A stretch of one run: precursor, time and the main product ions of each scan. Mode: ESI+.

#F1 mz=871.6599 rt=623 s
- SMALL [≤ 10 %]: 534.3156 595.3410
- MEDIUM [10–40 %]: 533.3087 592.3295 594.3380 871.6611
- LARGE [> 40 %]: 593.3359

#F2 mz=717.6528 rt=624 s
- SMALL [≤ 10 %]: 142.0995 150.1376 167.1555 177.1089 261.2846 268.2005 319.2630 335.2484 422.4035 619.5494
- MEDIUM [10–40 %]: 208.2041 301.2451 461.2549 461.3849 597.5643 714.6257 715.6276
- LARGE [> 40 %]: 717.6525

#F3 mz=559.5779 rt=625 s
- SMALL [≤ 10 %]: 122.0743 191.0811 217.1327 225.0706 241.1841 263.1819 276.1893 295.2663 299.0956 301.0641 327.2282 359.1077 359.2149 409.3068 443.3153 515.3581 557.2239
- LARGE [> 40 %]: 559.5732

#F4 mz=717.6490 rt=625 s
- SMALL [≤ 10 %]: 107.0929 183.2173 235.1484 251.1816 263.2760 303.2041 319.2574 397.4256 403.3665 463.4088 529.3622 567.4064 599.5710 715.6698 715.7197
- MEDIUM [10–40 %]: 461.2470 461.3793
- LARGE [> 40 %]: 717.6506

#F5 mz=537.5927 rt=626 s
- SMALL [≤ 10 %]: 284.3173
- MEDIUM [10–40 %]: 281.3262 283.3124 299.3376
- LARGE [> 40 %]: 282.3097

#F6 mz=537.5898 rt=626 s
- SMALL [≤ 10 %]: 300.3441 310.3451 537.5825
- MEDIUM [10–40 %]: 281.3231 283.3128 299.3375
- LARGE [> 40 %]: 282.3089

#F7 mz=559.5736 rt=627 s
- SMALL [≤ 10 %]: 129.1177 145.1269 167.1215 187.1621 221.1069 233.1925 355.2823 359.2611 393.2697 403.3899 535.4380 539.4039 541.4173 555.4968
- LARGE [> 40 %]: 559.5739

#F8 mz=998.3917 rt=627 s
- SMALL [≤ 10 %]: 300.0943 360.0676 361.0634 373.1285 431.1308
- MEDIUM [10–40 %]: 167.0740 223.0873 285.0397 299.0936 356.1080 357.1071 359.0662 372.1397 430.1362 445.1646
- LARGE [> 40 %]: 355.1070 371.1400 429.1338

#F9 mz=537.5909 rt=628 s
- SMALL [≤ 10 %]: 119.0939 254.2778 284.3137 299.0942 300.3427 310.3390
- MEDIUM [10–40 %]: 281.3230 283.3100 299.3335
- LARGE [> 40 %]: 282.3095

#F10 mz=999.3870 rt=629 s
- MEDIUM [10–40 %]: 167.0729 223.0879 225.0691 285.0398 300.0945 301.0902 357.1030 360.0663 372.1404 373.1292 429.1332 430.1334 445.1659
- LARGE [> 40 %]: 299.0919 355.1071 356.1103 359.0669 371.1391

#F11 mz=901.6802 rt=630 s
- SMALL [≤ 10 %]: 205.0396 521.3047 532.2950 898.7444 899.7682
- MEDIUM [10–40 %]: 531.2870 541.3115 559.2972 563.3170 592.3296 593.3262 622.3334 624.3446 869.6369 870.6355
- LARGE [> 40 %]: 591.3190 623.3469 901.6830

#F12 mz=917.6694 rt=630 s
- SMALL [≤ 10 %]: 503.2991 521.3078 552.3367 553.3248 566.3052 581.3221 638.3442 799.6406 800.6470 858.6345
- MEDIUM [10–40 %]: 565.3005 579.3210 580.3219 607.3166 640.3508 641.3531
- LARGE [> 40 %]: 639.3452 917.6714

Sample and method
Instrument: maXis
Run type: blank
Method: maXis Q-TOF, C18, positive ESI
Data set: 3DAtta texana fungus garden
Keywords: Atta texana, Fungus-growing Atta texana
MassIVE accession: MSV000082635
